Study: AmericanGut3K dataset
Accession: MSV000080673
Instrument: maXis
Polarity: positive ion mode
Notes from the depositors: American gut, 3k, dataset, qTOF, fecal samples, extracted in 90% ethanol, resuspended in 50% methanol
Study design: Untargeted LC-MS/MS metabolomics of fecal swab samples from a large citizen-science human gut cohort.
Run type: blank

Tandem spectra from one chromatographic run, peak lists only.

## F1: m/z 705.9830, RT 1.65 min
161.9988(9)|246.9781(8)|289.9529(7)
307.1002(6)|311.9442(10)|362.8036(8)
393.9698(8)|464.7492(6)|469.9372(8)
524.6973(7)|544.3825(5)|562.0106(6)
581.9999(7)|602.0245(30)|603.0186(8)
643.8877(8)|644.0121(63)|645.0060(20)
645.9101(7)|646.0118(11)|686.9619(7)
705.9752(100)

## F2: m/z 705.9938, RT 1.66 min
182.0039(6)|182.9690(5)|249.9675(7)
250.9737(6)|308.9271(5)|434.9739(7)
441.8045(5)|453.9844(8)|459.9855(7)
477.0549(7)|518.0082(7)|573.9609(6)
583.0264(10)|602.0203(20)|603.0175(10)
643.8300(6)|644.0082(100)|645.0070(10)
646.0050(6)|656.7167(6)|686.1005(5)
686.9539(6)

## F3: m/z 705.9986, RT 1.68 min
274.9274(7)|290.9889(7)|297.2221(14)
393.9701(11)|394.9546(7)|414.1936(8)
422.8044(7)|483.9482(7)|517.9979(11)
522.0031(10)|562.0325(9)|582.0097(7)
602.0211(20)|603.0173(11)|644.0092(100)
645.0203(22)|648.8759(8)|657.9749(8)
662.1741(7)|662.4014(9)|670.0018(9)
685.9637(15)

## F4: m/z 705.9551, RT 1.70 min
87.0941(6)|88.1168(7)|247.9328(6)
308.9232(9)|373.9543(6)|393.0253(8)
397.0406(7)|403.8822(8)|577.9958(11)
596.2594(9)|601.9056(8)|601.9525(8)
602.0248(30)|603.0093(8)|644.0116(100)
644.9147(7)|645.0184(10)|645.2393(7)
646.0261(12)|657.9944(10)|661.0917(8)
700.7915(8)

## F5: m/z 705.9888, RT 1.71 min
84.0499(7)|162.9681(9)|212.9169(8)
279.9199(8)|302.1955(11)|309.9455(16)
435.9777(11)|443.7620(8)|456.0055(8)
491.9346(7)|538.0296(14)|540.0060(8)
546.1524(8)|582.0135(7)|593.8738(9)
602.0298(21)|603.0187(19)|644.0102(100)
645.0127(23)|645.9998(8)|646.8164(8)
705.9842(61)

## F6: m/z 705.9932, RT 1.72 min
82.9359(4)|269.9355(7)|290.0075(6)
331.9598(4)|372.9465(5)|395.9671(5)
407.9995(5)|419.1887(7)|427.9394(5)
467.3704(5)|495.8283(4)|550.9662(4)
582.0129(5)|602.0237(42)|603.0247(6)
617.9608(6)|644.0137(100)|645.0153(24)
669.0256(7)|677.9833(8)|685.9849(6)
703.9641(5)

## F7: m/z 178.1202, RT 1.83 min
91.0555(13)|92.0567(6)|116.0033(6)
119.0469(18)|120.9770(3)|128.9515(4)
133.0154(4)|150.0083(5)|167.0260(5)
178.1240(100)

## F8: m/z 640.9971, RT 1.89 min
122.0474(10)|206.9720(9)|269.9153(7)
269.9388(8)|393.9744(7)|417.9819(9)
455.9875(15)|457.8067(8)|501.9905(11)
517.9983(10)|539.9772(11)|552.4458(7)
568.8255(9)|574.8505(11)|577.9442(10)
602.0240(62)|608.7518(7)|610.9351(9)
613.1248(7)|615.2712(10)|619.7719(9)
640.9995(100)

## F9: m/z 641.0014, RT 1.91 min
204.9759(23)|208.9698(18)|247.9310(22)
288.9285(22)|291.8380(22)|329.9525(18)
345.2213(20)|351.9592(34)|391.0520(22)
432.1245(28)|459.2995(22)|495.4599(52)
521.9823(20)|542.0242(23)|564.9698(25)
565.7390(27)|582.0123(41)|602.0322(100)
602.9227(18)|641.0055(96)

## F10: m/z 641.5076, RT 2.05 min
87.0234(29)|126.0519(26)|152.0603(26)
207.9574(21)|228.9080(22)|247.9323(22)
254.9218(25)|255.0374(21)|333.9379(18)
403.9286(17)|418.9909(27)|477.9786(25)
517.9872(16)|537.1284(16)|538.0062(17)
539.9963(27)|542.0159(21)|559.1370(21)
602.0185(100)|603.0433(20)|619.9817(19)
622.0236(18)

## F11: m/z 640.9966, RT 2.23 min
265.9369(8)|279.8646(8)|290.9257(8)
306.9357(12)|369.8795(7)|392.9575(9)
403.4486(9)|432.9826(8)|438.9098(9)
446.7394(8)|450.8266(11)|455.8546(7)
488.8081(10)|516.8635(8)|518.0018(7)
562.0067(9)|602.0310(26)|606.0383(9)
616.7302(8)|622.0063(7)|635.9632(10)
640.9996(100)

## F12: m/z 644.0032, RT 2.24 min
252.9302(4)|301.3587(5)|307.9123(3)
366.8258(3)|474.8536(3)|486.9241(4)
497.9972(2)|518.0271(3)|520.8704(2)
521.9968(3)|562.0106(3)|581.9283(4)
582.0256(3)|597.1890(3)|598.3190(4)
602.0255(8)|603.0231(6)|617.9704(5)
640.9343(3)|641.0087(19)|641.5046(10)
644.0099(100)

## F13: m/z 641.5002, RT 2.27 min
140.0702(29)|226.9418(31)|265.9395(23)
313.9478(24)|329.1134(38)|437.1437(32)
450.8796(22)|455.9795(22)|456.9783(25)
471.9390(27)|505.8849(25)|529.5834(27)
547.7736(28)|562.0125(37)|562.2939(22)
582.0214(58)|599.2310(22)|599.9582(24)
602.0298(100)|622.0150(22)|639.9888(27)
641.5001(62)

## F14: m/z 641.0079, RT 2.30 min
170.9676(14)|203.9688(15)|210.9689(14)
230.9414(18)|247.9360(19)|284.8648(13)
330.9644(19)|332.9377(12)|393.9728(17)
448.9329(12)|455.9736(13)|466.7435(12)
476.9715(12)|517.8663(13)|517.9913(13)
538.0049(13)|557.9487(12)|570.5458(15)
576.5863(13)|590.4336(12)|602.0217(72)
641.0065(100)

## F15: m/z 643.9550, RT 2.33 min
125.9913(18)|224.8612(23)|268.9843(16)
323.0357(16)|328.7405(24)|331.9509(15)
334.9639(15)|440.0917(15)|493.0266(15)
520.0021(25)|526.9349(15)|538.0100(18)
582.0285(24)|584.8886(18)|602.0273(100)
602.9557(16)|617.9668(18)|641.0010(92)
641.5112(56)|642.0206(21)|642.4246(19)
643.9526(18)

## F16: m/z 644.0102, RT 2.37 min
149.9464(3)|180.8881(4)|213.1113(4)
265.0912(3)|268.9513(3)|281.8541(4)
282.9568(8)|313.0019(3)|336.9583(4)
355.3709(4)|378.7572(4)|447.0192(3)
521.9998(4)|562.9849(3)|602.0139(24)
603.0268(10)|617.9658(4)|626.2466(7)
641.0081(26)|641.5085(11)|642.0165(6)
644.0087(100)

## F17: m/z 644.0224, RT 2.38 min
177.0170(10)|181.9528(10)|183.9570(11)
254.9248(12)|274.9306(16)|331.9992(9)
393.9644(10)|396.9736(8)|413.9947(8)
454.0139(8)|544.0145(11)|560.9095(16)
585.0181(8)|597.4219(10)|602.0224(32)
603.0344(10)|614.8726(12)|631.0014(10)
639.9594(8)|641.0020(100)|641.5181(23)
641.9620(10)

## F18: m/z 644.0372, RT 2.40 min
265.0854(11)|272.9398(9)|273.2166(12)
289.9326(12)|307.8705(9)|332.0695(11)
390.3593(15)|393.9658(12)|458.9888(11)
478.9887(13)|488.8828(9)|497.0689(16)
517.9875(16)|562.0042(17)|583.0250(24)
601.9783(18)|602.0134(29)|603.0337(19)
636.3082(10)|640.9962(100)|641.5013(18)
642.0165(10)

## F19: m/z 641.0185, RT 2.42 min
113.0956(25)|227.9313(27)|252.1953(42)
264.9084(28)|265.9447(27)|289.9430(56)
310.0150(25)|343.3722(38)|353.9529(25)
393.9595(53)|449.9185(27)|519.0156(31)
522.0309(28)|522.7979(31)|541.0115(26)
562.0197(55)|583.0158(51)|600.0175(32)
600.8883(34)|602.0302(100)|603.0273(46)
619.9609(26)

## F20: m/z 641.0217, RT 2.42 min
100.9503(17)|133.0481(24)|168.9742(22)
223.9356(18)|224.9879(19)|246.9226(28)
269.9394(24)|287.9992(28)|314.8047(18)
320.7935(22)|328.3186(22)|372.2557(18)
435.9858(22)|455.8073(20)|464.7655(19)
507.1516(27)|518.0073(28)|534.1552(23)
597.4072(27)|602.0181(100)|602.0513(56)
619.9594(18)

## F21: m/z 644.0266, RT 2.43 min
225.9613(18)|229.9199(17)|257.0986(20)
265.0153(23)|274.9371(26)|288.9939(21)
312.8567(20)|328.0540(24)|328.9977(22)
339.2281(18)|373.9658(30)|499.9876(22)
517.9841(19)|549.0145(18)|584.8943(20)
602.0218(69)|637.9797(22)|639.6848(20)
640.9502(35)|641.0086(100)|641.5137(35)
642.5128(23)

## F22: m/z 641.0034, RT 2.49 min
180.9089(14)|194.0032(13)|204.9769(11)
214.9912(14)|227.9458(13)|286.9408(12)
364.0324(12)|389.7680(16)|443.9536(26)
461.8885(14)|477.9888(16)|496.2507(12)
534.9044(14)|542.0046(12)|572.8657(13)
599.9700(11)|600.3112(14)|602.0286(69)
614.9119(12)|621.9808(11)|633.7736(11)
641.0095(100)

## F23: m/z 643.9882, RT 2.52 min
134.9221(18)|207.9619(26)|287.9409(17)
290.9201(20)|293.9306(15)|331.9972(15)
337.9957(16)|370.7714(16)|426.2181(17)
458.8498(15)|572.1803(14)|582.0133(19)
583.0295(14)|594.2612(22)|598.9675(18)
602.0230(87)|603.0284(18)|619.9795(27)
640.9959(100)|641.1799(16)|641.5045(50)
642.0088(19)

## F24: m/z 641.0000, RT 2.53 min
253.1058(8)|272.9372(8)|308.9231(9)
312.9491(8)|383.9497(7)|426.9685(8)
435.9802(8)|446.0596(11)|462.0152(8)
465.8234(10)|466.7747(9)|522.0082(12)
539.9991(11)|562.0064(25)|565.1371(10)
582.0013(8)|588.5407(11)|601.9921(17)
602.0217(24)|605.0472(8)|628.6091(10)
641.0038(100)

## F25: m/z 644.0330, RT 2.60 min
248.9775(9)|289.9465(9)|290.0140(9)
290.9084(12)|294.9558(11)|373.9633(12)
379.0377(13)|397.7460(12)|398.9579(11)
420.0074(10)|432.5037(12)|493.8195(13)
522.0098(10)|525.1358(10)|562.0571(10)
568.4219(9)|588.9249(9)|602.0143(100)
620.8948(9)|641.0043(43)|641.2039(11)
642.0145(14)

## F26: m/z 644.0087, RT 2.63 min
168.9706(5)|183.1121(5)|194.8847(5)
227.9299(5)|249.9307(8)|325.2148(7)
329.9566(5)|332.9277(5)|363.0002(6)
398.9696(5)|419.2014(5)|520.0065(5)
520.9617(6)|582.9991(5)|583.8005(6)
602.0240(23)|608.9797(9)|617.9702(7)
641.0074(22)|641.4882(5)|642.0045(5)
644.0071(100)

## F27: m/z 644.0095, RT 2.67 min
130.9329(4)|155.0782(4)|186.9335(4)
191.9639(4)|251.0586(4)|259.9396(4)
263.9403(6)|337.2258(4)|393.9665(4)
441.7468(5)|473.0495(6)|477.0066(5)
518.0027(9)|541.9982(4)|556.9963(3)
562.0103(4)|599.9792(3)|602.0276(20)
641.0096(19)|641.5075(4)|641.6002(4)
644.0139(100)

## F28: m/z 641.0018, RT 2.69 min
182.9612(16)|225.9642(18)|245.9145(15)
248.9126(17)|254.9241(31)|312.0064(24)
316.9412(17)|357.3656(21)|358.2289(17)
393.1852(16)|393.9783(25)|492.3378(29)
498.9084(16)|518.0045(35)|531.9603(18)
543.0039(17)|582.0250(44)|593.9655(26)
602.0112(54)|627.1100(18)|639.2468(16)
641.0041(100)

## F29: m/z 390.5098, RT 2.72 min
89.0603(73)|115.9631(70)|133.0859(100)
138.9919(55)|167.1417(70)|177.1086(73)
193.0374(85)|221.1366(64)|238.9345(61)
254.9255(70)|274.0388(61)|329.1751(58)
345.0656(58)|346.9907(88)|352.9483(88)
361.0539(76)|370.8867(100)|371.2234(85)
371.2443(94)|379.9957(73)|383.9272(67)
388.2591(61)

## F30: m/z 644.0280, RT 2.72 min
86.0955(19)|125.9873(18)|126.9919(15)
222.9570(20)|313.9416(18)|364.9899(20)
402.9319(20)|422.3298(18)|439.8391(16)
455.9921(17)|480.7673(18)|518.9875(15)
537.9286(19)|542.0122(19)|544.0342(19)
551.4954(25)|602.0229(95)|622.0334(49)
624.0061(20)|641.0055(100)|641.9274(20)
642.2111(21)

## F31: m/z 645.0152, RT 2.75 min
241.9043(33)|246.8171(38)|249.9804(40)
261.9045(29)|308.9473(38)|391.9630(48)
492.7570(34)|501.9915(31)|504.9958(40)
514.8715(31)|518.0159(45)|524.9011(34)
540.0020(31)|540.6896(41)|574.9073(34)
582.0189(34)|599.2113(29)|602.4553(33)
603.0348(57)|617.0016(33)|641.5021(52)
645.0232(100)

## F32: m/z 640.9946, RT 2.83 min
180.9931(12)|186.9596(15)|206.8842(14)
212.9226(12)|229.9238(13)|274.9342(11)
287.0536(12)|288.9317(12)|309.9523(18)
311.9457(11)|426.1558(15)|475.0181(11)
510.8708(12)|538.0086(14)|540.0067(11)
542.0016(12)|557.7034(13)|583.0086(26)
589.0255(11)|602.0240(47)|637.9774(19)
641.0010(100)

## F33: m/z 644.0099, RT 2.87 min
140.9958(4)|229.9286(5)|299.9837(4)
328.9982(4)|425.8228(4)|462.1025(4)
464.9333(4)|480.1715(4)|517.9930(7)
522.9788(5)|565.0129(4)|570.7925(4)
582.0671(5)|602.0293(22)|611.0425(4)
617.9704(4)|622.0562(4)|625.7639(6)
641.0024(46)|641.2330(7)|641.4805(7)
644.0103(100)

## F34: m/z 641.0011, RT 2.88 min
127.1130(32)|186.9606(20)|188.9784(22)
208.9729(20)|214.1124(22)|250.9118(19)
355.2149(23)|361.0215(23)|371.8967(19)
374.9677(23)|381.8701(27)|390.0277(27)
423.2056(23)|459.3947(19)|478.9908(22)
517.9459(25)|531.9390(28)|602.0001(48)
602.0424(24)|603.0239(38)|637.9645(25)
641.0063(100)

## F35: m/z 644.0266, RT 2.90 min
248.9940(9)|287.9415(13)|288.9766(15)
289.9928(9)|290.8695(14)|318.0424(15)
339.9665(17)|340.0607(10)|352.9738(11)
360.9672(10)|370.8816(9)|392.9621(9)
520.0098(13)|569.9339(10)|586.0911(9)
602.0183(68)|606.9213(9)|622.7573(10)
641.0013(100)|641.5044(24)|641.7310(12)
642.0149(11)

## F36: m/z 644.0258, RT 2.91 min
83.0181(18)|184.9828(16)|195.0253(15)
228.8974(12)|247.9354(13)|291.9347(16)
295.9514(12)|302.9851(16)|315.8232(12)
334.8511(12)|349.8145(15)|386.3262(16)
455.9841(13)|517.9984(13)|591.1415(17)
602.0135(63)|607.2598(18)|630.9884(14)
633.1033(15)|640.5167(14)|641.0014(100)
642.0006(29)

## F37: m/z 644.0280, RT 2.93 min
212.9163(27)|265.9268(20)|294.1508(17)
311.9455(17)|334.9229(27)|360.9513(28)
456.9949(18)|457.9845(18)|518.0029(41)
522.9877(21)|533.4265(19)|534.8578(18)
538.4100(23)|559.9881(28)|563.0136(26)
568.7088(18)|602.0163(100)|620.3448(20)
639.9897(19)|641.0015(91)|641.3146(27)
641.5157(70)

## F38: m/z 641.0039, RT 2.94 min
82.9432(11)|186.9579(9)|264.0605(10)
306.9217(11)|340.9733(12)|358.9572(13)
373.9624(9)|375.9792(13)|457.9884(9)
473.6981(14)|485.4070(12)|519.0012(10)
522.4885(22)|540.0094(12)|559.7526(10)
582.0167(38)|600.4688(18)|602.0351(61)
616.7324(11)|622.0249(17)|622.1126(10)
641.0127(100)

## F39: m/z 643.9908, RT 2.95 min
184.9686(10)|254.9178(10)|304.8389(10)
306.9565(10)|310.9366(10)|326.8923(11)
329.9594(10)|331.9489(8)|388.8983(8)
391.9696(10)|398.9691(8)|455.9756(10)
495.0229(12)|518.4272(12)|541.0028(10)
553.4401(8)|565.9140(8)|602.0170(43)
612.9542(9)|617.9697(11)|641.0021(100)
641.5004(17)

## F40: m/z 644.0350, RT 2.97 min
186.9560(23)|207.9475(16)|244.9189(20)
266.9286(16)|310.9522(19)|371.9671(16)
415.9698(16)|417.9871(26)|432.9238(19)
483.3294(20)|522.0027(39)|533.2957(24)
582.0283(54)|583.9505(24)|602.0234(100)
603.0305(20)|606.7599(23)|615.1055(18)
622.0277(45)|640.9931(30)|641.0391(24)
641.5008(89)

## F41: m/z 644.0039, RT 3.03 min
198.0103(6)|248.9816(4)|280.9565(4)
332.6525(5)|337.4059(5)|386.9414(5)
455.4400(4)|477.9909(6)|516.0535(4)
518.0091(9)|562.0604(4)|575.9523(4)
581.9999(6)|587.6926(4)|601.0250(4)
602.0208(18)|637.9785(5)|641.0031(26)
641.4572(4)|641.9689(5)|642.0196(5)
644.0090(100)

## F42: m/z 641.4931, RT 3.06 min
228.8750(21)|243.9405(17)|245.9401(18)
247.9315(22)|248.9794(16)|252.9375(14)
292.9722(17)|302.9803(21)|309.9543(15)
320.9614(16)|456.9857(15)|478.8607(16)
494.7927(15)|500.9019(14)|519.7253(13)
527.9124(13)|533.8505(15)|542.0054(17)
562.0038(23)|567.9026(15)|602.0229(100)
622.0691(15)

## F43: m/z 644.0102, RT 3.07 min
186.9783(5)|203.9652(8)|206.0450(5)
254.9306(5)|267.9029(6)|287.0653(5)
298.9839(5)|327.8869(7)|340.9862(7)
373.9740(5)|386.2607(5)|502.0094(6)
517.9815(5)|521.9867(6)|540.0060(7)
582.0179(6)|601.9503(6)|602.0120(9)
604.0292(5)|641.0022(33)|641.5049(15)
644.0150(100)

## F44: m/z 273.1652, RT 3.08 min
102.0700(8)|103.0474(7)|115.0767(7)
147.0533(6)|166.9995(5)|171.0088(6)
186.9862(6)|215.0526(8)|232.9089(7)
233.0561(7)|238.0095(12)|249.0850(5)
249.9423(5)|252.9711(7)|273.1657(100)

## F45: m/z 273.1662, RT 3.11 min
89.0558(9)|209.1559(10)|234.9510(9)
259.9609(11)|268.9540(10)|273.1660(100)

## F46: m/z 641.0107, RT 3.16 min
136.0766(13)|177.0452(13)|278.9300(11)
282.8991(11)|287.9548(12)|312.9464(15)
325.9691(14)|332.9993(12)|350.9446(12)
372.0521(13)|375.4335(16)|378.9300(18)
395.9676(11)|399.9136(13)|432.4124(16)
453.9948(21)|538.0059(19)|541.1624(12)
582.0139(23)|583.0184(13)|602.0205(100)
636.1473(11)

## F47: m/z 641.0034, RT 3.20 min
132.9588(19)|208.9251(18)|283.1110(16)
291.9249(16)|310.0016(14)|360.0842(19)
391.0351(16)|430.2042(14)|455.8562(16)
463.7874(16)|478.9301(15)|494.0920(19)
504.8687(24)|540.0306(22)|544.5441(15)
545.7773(16)|554.9997(20)|583.0331(15)
596.9197(15)|602.0162(47)|604.0210(14)
641.0093(100)

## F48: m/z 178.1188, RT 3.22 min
81.9239(12)|91.0528(9)|105.0697(7)
113.9702(14)|119.0479(14)|128.9507(5)
137.0506(6)|178.1203(100)

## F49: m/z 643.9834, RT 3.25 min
85.1016(28)|163.1505(23)|180.0756(24)
245.9128(27)|299.9934(30)|388.8445(27)
393.9732(24)|418.4311(31)|436.0003(24)
455.9818(31)|471.1110(24)|472.0642(25)
477.1770(24)|493.1117(27)|500.0001(29)
517.9971(25)|519.9209(24)|535.7597(27)
544.2560(25)|602.0233(81)|603.0225(31)
641.0092(100)

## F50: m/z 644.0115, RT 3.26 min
120.0745(6)|158.0772(5)|311.9655(4)
319.9982(6)|330.1499(5)|354.9906(5)
429.9490(4)|516.9172(4)|518.0053(4)
554.8995(4)|572.9308(4)|582.0127(5)
596.2032(4)|598.1773(4)|602.0323(13)
603.0342(6)|623.0350(4)|640.9998(26)
641.4909(8)|641.5748(5)|641.7100(8)
644.0109(100)

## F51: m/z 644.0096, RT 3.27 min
134.9226(4)|195.0128(5)|230.8551(6)
286.9382(6)|358.8835(4)|372.9243(4)
373.9576(5)|387.7914(4)|407.0354(4)
449.9640(7)|461.1510(11)|518.0217(7)
540.0235(5)|543.5830(4)|567.1602(4)
576.6950(4)|602.0247(13)|640.6351(4)
641.0051(30)|641.1797(5)|641.4628(5)
644.0119(100)

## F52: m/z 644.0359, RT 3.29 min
184.9629(14)|206.0185(13)|228.9658(13)
246.9302(15)|250.9341(18)|264.9165(17)
279.9700(20)|290.9315(22)|307.9603(41)
321.1305(15)|356.9264(17)|462.5109(18)
499.4108(18)|526.1578(15)|538.0129(14)
602.0206(50)|603.0252(16)|622.0264(14)
640.6674(18)|641.0034(100)|641.5003(45)
642.0026(42)

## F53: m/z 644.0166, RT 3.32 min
193.0342(7)|215.0198(8)|223.0161(8)
245.9371(10)|269.9301(7)|304.0844(7)
311.9402(7)|331.2133(6)|381.9017(6)
387.4232(6)|392.9893(8)|418.8524(6)
497.9280(7)|509.9093(5)|542.0193(6)
602.0258(22)|622.0197(6)|639.9912(6)
640.8992(5)|641.0017(31)|641.5081(18)
644.0101(100)

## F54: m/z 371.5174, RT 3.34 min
100.9718(35)|103.0415(41)|129.0548(36)
135.1173(32)|181.0637(47)|193.1315(44)
207.0114(37)|228.9719(43)|233.9371(33)
247.9296(100)|253.9235(33)|260.8951(36)
297.9872(36)|319.8566(33)|331.2215(36)
340.0101(44)|348.7076(53)|348.7399(42)
349.0121(72)|351.9661(77)|353.3278(37)
358.0105(78)

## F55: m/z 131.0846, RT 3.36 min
86.0961(7)|88.9454(8)|111.9674(6)
115.0540(13)|129.0701(6)|131.0842(100)

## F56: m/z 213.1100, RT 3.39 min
125.9833(10)|131.9289(6)|132.9605(7)
143.9967(13)|149.9365(6)|166.1281(6)
166.9181(9)|167.0621(7)|181.0189(12)
181.0490(11)|182.9590(8)|195.1244(8)
205.1319(9)|209.8691(8)|213.1087(100)

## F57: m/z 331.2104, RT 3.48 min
109.0981(6)|223.1115(5)|249.0237(11)
307.9310(6)|309.8865(5)|329.1423(4)
329.1955(16)|331.2068(100)

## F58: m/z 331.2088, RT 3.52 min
155.9830(3)|186.9265(3)|208.1289(3)
224.9906(6)|227.1958(5)|249.9476(5)
263.0647(6)|270.0432(5)|274.0217(5)
278.1369(4)|283.1586(4)|308.2247(6)
329.1945(16)|331.2086(100)

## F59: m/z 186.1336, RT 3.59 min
84.0876(7)|91.0524(6)|105.9372(7)
106.9329(8)|107.0521(8)|127.0960(8)
141.1249(7)|141.9541(5)|145.1027(24)
159.9741(9)|163.1166(100)|163.9404(10)
164.1153(12)|180.0249(6)|181.0101(15)
181.1239(61)|186.1372(15)

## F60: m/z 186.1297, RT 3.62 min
75.0266(11)|79.0018(7)|79.0202(8)
89.0406(11)|94.0354(5)|107.0410(4)
119.9741(6)|121.0720(9)|125.9497(8)
127.0941(13)|128.0176(7)|138.9854(4)
144.0013(5)|145.1080(12)|145.9521(6)
163.1156(100)|163.9410(8)|164.1122(5)
167.0249(7)|169.1257(5)|181.1231(37)
181.9461(9)

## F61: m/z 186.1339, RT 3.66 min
117.9339(4)|127.0899(5)|129.9375(4)
130.0864(4)|131.9880(5)|140.9969(5)
143.9904(6)|145.0972(4)|163.0010(7)
163.1149(100)|163.9407(5)|177.0176(4)
181.1187(13)

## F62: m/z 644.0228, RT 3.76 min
168.0004(5)|207.9488(5)|216.9749(5)
226.0237(9)|228.9258(5)|251.8556(9)
288.9298(6)|291.9481(7)|321.9471(9)
373.9553(6)|393.9742(5)|415.9692(5)
538.8090(5)|577.9129(7)|579.1746(8)
580.4520(6)|582.0153(12)|591.0673(5)
602.0211(25)|640.9974(36)|641.5112(11)
644.0141(100)

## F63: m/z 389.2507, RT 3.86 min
149.0127(3)|159.0072(2)|175.9774(3)
183.9549(3)|188.1501(3)|200.9621(3)
202.1767(3)|205.1179(3)|226.0253(2)
237.0793(3)|260.0760(3)|277.0873(4)
292.9974(3)|308.0016(6)|338.9834(3)
341.7112(3)|346.0109(3)|358.9921(4)
368.8793(3)|373.9537(4)|380.0028(4)
389.2505(100)
